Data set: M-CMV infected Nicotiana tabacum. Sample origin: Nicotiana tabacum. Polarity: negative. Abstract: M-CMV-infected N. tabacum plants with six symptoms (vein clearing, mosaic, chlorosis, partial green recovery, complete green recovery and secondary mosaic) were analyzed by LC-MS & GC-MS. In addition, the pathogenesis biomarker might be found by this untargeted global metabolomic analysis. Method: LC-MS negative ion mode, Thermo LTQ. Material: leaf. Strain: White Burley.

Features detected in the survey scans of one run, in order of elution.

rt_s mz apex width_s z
194 535.3 1.0e4 3 1
196 381.2 5.4e3 2 1
201 821.3 5.9e3 2 1
207 411.0 6.9e3 2 1
207 454.8 4.3e3 2 -
208 142.2 4.5e3 2 -
212 299.2 5.4e3 2 1
216 835.4 4.9e3 3 1
218 431.3 5.5e3 2 1
218 413.2 3.9e3 2 1
219 843.3 4.1e3 3 1
220 821.3 9.3e4 2 1
222 481.3 6.5e3 3 1
224 341.2 6.0e3 3 1
226 83.0 7.1e3 120 -
227 517.3 5.7e3 3 1
228 325.3 9.3e4 2 1
228 162.1 7.5e3 2 -
229 341.3 8.4e3 2 1
229 401.1 4.0e3 3 -
229 835.4 8.2e4 2 1
231 325.3 6.9e3 2 -
233 805.3 9.9e3 2 1
235 146.0 4.8e3 58 -
236 481.2 5.7e3 7 1
239 819.2 4.9e3 2 1
244 242.2 2.2e4 2 1
248 325.3 4.2e3 7 -
249 158.1 1.5e6 3 1
249 157.1 2.2e5 2 -
249 204.1 5.5e3 3 -
249 805.3 4.7e4 2 1
249 780.4 3.9e3 4 -
250 327.2 3.4e5 2 1
250 155.3 1.0e4 3 -
250 349.2 5.8e3 2 1
250 411.0 5.2e3 2 1
251 334.2 4.5e3 2 1
252 321.1 5.6e3 3 1
256 329.3 6.1e3 2 1
260 373.3 7.6e3 3 1
260 471.0 6.5e3 2 1
263 329.3 1.3e5 2 1
264 412.9 3.9e3 2 1
265 803.3 6.5e4 2 1
265 825.4 4.6e3 2 1
267 329.3 3.5e4 2 1
267 353.3 4.3e3 2 1
268 92.2 7.8e3 14 -
271 311.2 4.8e3 2 -
273 329.3 4.6e3 2 1
279 309.2 1.8e4 2 1
282 157.1 1.6e4 3 -
283 144.9 1.7e4 147 -
285 293.2 2.4e5 2 1
285 377.0 1.4e4 2 1
285 586.9 1.4e4 1 1
286 305.1 6.1e3 3 1
287 309.2 3.3e4 2 1
290 311.2 7.4e3 2 1
293 489.2 8.6e3 2 1
293 311.2 9.3e3 2 -
295 309.3 3.9e4 2 1
295 397.2 6.9e3 2 1
296 307.3 5.2e3 2 -
297 265.0 1.1e4 3 1
299 190.2 4.4e5 2 1
299 189.2 8.5e4 3 -
299 311.3 2.1e4 5 1
299 188.4 1.4e4 2 -
299 226.2 8.2e3 2 -
299 291.2 7.7e3 2 -
300 171.1 6.8e3 3 -
301 939.8 5.2e3 3 -
301 250.2 4.5e3 2 -
302 491.4 2.8e4 2 1
302 309.3 1.5e4 3 1
302 307.3 8.5e3 2 -
302 292.2 7.8e3 2 -
302 337.2 7.0e3 3 1
303 277.2 1.0e4 2 -
303 428.7 6.8e3 3 -
305 447.3 3.0e4 1 1
305 380.4 6.1e3 3 1
307 194.2 6.0e3 2 1
307 291.3 9.8e4 2 1
307 293.2 2.4e5 2 1
307 315.3 6.8e3 2 1
308 309.3 7.6e3 2 -
308 277.2 1.6e4 2 -
308 311.3 6.1e3 2 -
309 607.2 6.0e3 2 1
311 317.3 5.1e3 2 -
312 295.4 7.8e4 1 1
312 293.3 3.9e4 2 -
312 321.2 2.0e4 1 1
312 263.3 9.3e3 3 -
312 456.7 6.7e4 1 1
312 413.0 3.6e4 1 1
312 635.2 1.5e4 2 1
313 691.4 9.9e3 2 1
313 395.4 4.7e3 2 -
313 193.3 4.5e3 2 -
313 745.6 4.2e3 11 1
313 633.1 8.3e3 2 1
314 222.4 1.0e4 2 -
314 319.4 4.2e3 2 -
314 621.1 6.4e4 2 1
314 199.1 6.2e4 2 1
314 593.1 5.7e3 5 -
316 277.3 3.9e4 2 1
316 385.3 2.4e4 2 1
316 355.3 4.5e3 4 1
317 249.3 7.0e3 2 -
317 265.3 1.2e5 1 1
317 297.3 6.2e4 3 1
317 327.0 1.6e4 2 -
317 593.2 1.1e4 2 -
317 307.3 5.6e3 2 1
317 579.1 5.1e3 2 1
317 596.6 4.5e3 2 1
318 663.2 9.9e3 2 1
318 901.0 5.7e3 2 -
318 932.9 5.4e3 1 1
318 321.3 1.1e4 2 -
318 250.4 5.6e3 4 -
319 635.1 1.6e5 2 1
319 238.4 1.4e4 2 1
319 551.2 7.7e3 2 -
319 291.3 5.2e3 3 -
319 398.5 4.4e3 2 -
319 237.2 4.3e3 3 -
319 243.2 4.2e3 4 -
319 213.2 3.1e6 2 1
319 913.4 4.3e4 13 1
319 427.1 3.3e4 1 1
319 259.0 1.2e4 2 -
319 426.3 6.6e3 1 -
319 946.8 4.6e3 2 -
319 697.9 4.0e3 3 -
320 847.5 4.7e3 5 -
320 299.3 1.6e4 2 -
320 805.4 5.7e3 8 1
321 373.0 4.0e4 2 1
321 593.3 1.8e4 3 -
321 309.4 1.5e4 2 -
321 395.1 6.3e3 2 -
321 311.3 2.0e5 2 1
321 577.5 3.1e4 2 1
321 677.1 2.0e4 2 1
321 642.8 8.0e3 3 -
321 372.3 5.5e3 4 -
321 835.7 4.3e3 11 1
322 431.3 1.9e4 2 1
322 235.3 7.2e3 2 -
322 321.3 6.8e3 3 -
322 657.5 6.4e3 3 1
322 594.3 5.3e3 3 -
322 481.5 4.7e3 3 -
323 254.4 3.8e6 2 1
323 833.6 1.2e5 2 1
323 509.5 9.3e4 1 1
323 508.6 3.8e4 1 -
323 251.4 1.4e4 2 -
323 300.3 1.3e4 2 -
323 353.3 7.5e3 2 1
323 271.3 4.8e3 2 -
323 301.3 4.6e3 2 -
323 422.9 4.1e3 3 -
323 315.3 3.9e3 4 -
323 253.5 8.6e5 2 -
323 252.8 1.5e5 3 -
323 505.4 1.9e4 2 1
323 527.4 4.6e3 2 -
324 227.3 9.9e4 2 1
324 709.6 7.8e3 10 -
324 655.7 7.2e3 3 -
324 456.8 4.1e3 5 -
324 277.3 7.9e4 2 1
324 397.4 4.6e3 3 -
324 934.8 1.2e4 5 -
324 669.6 1.0e4 3 1
324 635.1 8.3e3 3 -
324 763.7 7.2e3 14 -
324 295.4 4.0e3 3 -
325 325.3 2.5e5 2 1
325 386.9 4.8e4 2 1
325 656.7 1.6e4 2 -
325 409.1 7.9e3 1 1
325 634.9 5.8e3 4 -
325 221.3 1.1e4 2 1
325 355.0 4.3e3 2 -
326 293.3 2.2e4 2 1
326 579.5 7.6e3 2 1
326 753.4 5.5e3 15 1
326 952.7 4.5e3 2 -
326 411.4 4.1e3 3 -
326 820.7 1.1e4 10 1
327 301.4 1.2e4 2 -
327 244.3 7.5e3 3 1
